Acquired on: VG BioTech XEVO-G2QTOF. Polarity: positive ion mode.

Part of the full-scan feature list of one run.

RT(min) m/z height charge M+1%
4.09 325.112 1.3e3 - -
4.09 396.335 1.3e3 1 17
4.09 123.116 9.4e2 - -
4.09 251.181 5.1e2 - -
4.09 556.371 1.1e3 - -
4.09 519.353 5.0e2 - -
4.09 375.305 1.6e3 1 33
4.09 557.383 8.2e2 - -
4.09 463.327 5.7e2 - -
4.09 476.193 1.7e3 - -
4.09 933.506 1.6e3 - -
4.09 753.333 1.1e3 - -
4.09 347.258 1.0e3 - -
4.09 592.394 1.6e3 - -
4.09 574.382 1.2e3 - -
4.09 271.206 9.7e2 - -
4.09 934.524 9.4e2 - -
4.09 597.170 6.0e2 - -
4.10 287.201 1.6e3 - -
4.10 916.502 9.2e2 - -
4.10 971.468 5.9e2 - -
4.10 950.533 9.1e2 1 41
4.10 375.184 9.1e2 - -
4.10 301.181 8.3e2 - -
4.10 971.450 5.3e2 - -
4.10 378.328 1.0e3 - -
4.10 293.227 7.6e2 - -
4.10 755.330 5.2e2 - -
4.11 753.321 1.1e3 - -
4.11 575.388 9.9e2 1 23
4.11 396.333 9.0e2 - -
4.11 450.110 8.8e2 - -
4.11 755.344 8.1e2 - -
4.11 394.314 4.9e2 - -
4.11 915.508 9.8e2 - -
4.11 414.339 7.4e2 - -
4.11 934.496 6.4e2 - -
4.11 271.203 5.8e2 - -
4.11 237.185 5.1e2 - -
4.12 933.532 6.0e2 - -
